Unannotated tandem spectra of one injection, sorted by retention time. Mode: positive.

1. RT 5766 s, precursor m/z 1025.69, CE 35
375.4080 5
396.0994 5
424.1582 4
538.3068 4
584.4166 5
585.2407 10
599.2214 4
648.4225 6
652.4559 13
664.3364 4
687.3601 25
688.3967 28
763.3439 5
782.7496 6
810.5270 6
875.1621 4
876.5942 5
894.5082 16
981.6428 12
989.8129 11
1007.5372 100

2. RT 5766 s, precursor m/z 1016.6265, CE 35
391.3378 7
463.3865 24
594.5234 15
700.6731 15
707.4962 81
772.5277 100
790.5598 7
903.5924 44
918.7412 4
944.6841 18
988.6715 13
998.6753 15

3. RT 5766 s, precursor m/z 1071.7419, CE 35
370.0834 13
397.3282 17
439.2421 6
475.9141 10
508.4475 6
556.1041 7
572.3099 8
590.3888 16
595.7646 13
631.9785 12
657.5588 20
713.3607 10
719.2428 18
720.1802 9
721.4071 64
729.6260 10
731.3345 7
806.4094 15
826.4757 7
827.8727 18
846.4424 8
877.8066 24
891.5613 16
895.1921 7
903.2329 6
911.5272 21
924.0382 9
939.6893 17
941.6963 33
947.6418 9
957.6252 14
959.2739 31
1008.7201 100
1054.5673 90
1055.5338 23
1070.1271 8

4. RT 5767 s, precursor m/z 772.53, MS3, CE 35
391.3437 24
463.3347 71
611.4832 7
629.7328 5
657.5330 4
674.7302 9
684.7672 6
700.6346 100
728.5742 8
754.4499 7

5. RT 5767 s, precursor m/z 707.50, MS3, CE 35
365.3968 6
391.4403 15
463.4053 100
481.4276 10
576.4776 7
594.5291 91
689.6293 5

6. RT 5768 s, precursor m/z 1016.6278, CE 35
391.3726 5
463.3498 24
481.4513 4
594.5217 18
629.5378 5
700.6239 17
707.5549 79
772.5411 100
790.5500 6
903.6479 47
918.6232 6
944.7190 22
988.7507 14
998.7373 14

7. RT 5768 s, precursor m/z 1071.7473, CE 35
334.3317 5
417.3211 4
470.5579 5
475.3078 8
484.0406 4
506.2420 6
517.3645 6
572.3365 8
648.6719 6
656.5343 6
673.9360 7
680.7159 4
694.7237 5
701.1647 17
702.3647 11
712.2787 7
719.5531 32
720.4935 75
729.3372 8
730.0320 5
793.8289 5
826.7167 5
827.3765 19
842.6730 5
843.6593 7
876.6427 5
911.9226 11
912.5892 4
940.4484 7
958.3413 20
989.5034 6
1007.3839 39
1008.1495 6
1035.5728 9
1053.5171 100

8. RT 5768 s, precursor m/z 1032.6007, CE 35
479.3963 14
610.4202 10
673.2003 4
716.6147 11
723.5172 69
788.5204 100
789.5112 8
806.6688 5
889.6345 4
919.5867 47
960.7344 22
988.5546 6
1004.5371 23
1014.7456 7

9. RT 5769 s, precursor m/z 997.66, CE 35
441.3685 10
460.6917 8
538.3452 7
554.1479 7
555.4945 14
556.6198 11
571.2546 5
637.1665 12
655.3056 7
667.7234 7
668.4400 13
669.4346 13
670.4744 8
685.1967 14
686.4528 70
687.5017 100
688.4521 22
734.2667 6
752.2640 8
769.4860 11
818.1406 5
837.5212 6
838.2579 7
848.2100 5
864.5494 12
865.6128 10
866.5095 23
883.2952 10
884.4061 7
960.5582 4
961.5450 4
968.5106 4
969.9020 4
978.5735 40
979.6290 45

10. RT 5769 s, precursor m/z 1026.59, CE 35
459.3483 12
473.1318 5
554.1489 8
568.2662 7
572.4076 6
667.3380 14
670.5984 5
685.4904 22
687.3788 9
688.5407 13
703.4456 100
798.6949 8
800.2780 5
849.5165 6
867.3204 10
876.2417 7
877.3824 5
894.5787 7
895.4044 19
913.3176 16
1007.6250 19
1008.5854 62

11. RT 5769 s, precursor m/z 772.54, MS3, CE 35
365.3311 4
391.3156 27
463.2427 82
592.4638 7
611.3391 10
629.5610 4
639.3860 6
674.6548 8
684.5623 10
700.5500 100
728.5341 9

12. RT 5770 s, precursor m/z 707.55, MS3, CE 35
320.5797 4
365.6028 6
391.3903 17
463.3397 89
481.3657 13
548.2214 5
576.4531 13
594.5338 100

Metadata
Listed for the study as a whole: food metagenome, blank sample
Mass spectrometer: LTQ-FT (Thermo Fisher Scientific)
Run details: organism: food metagenome; food: Natto
Study: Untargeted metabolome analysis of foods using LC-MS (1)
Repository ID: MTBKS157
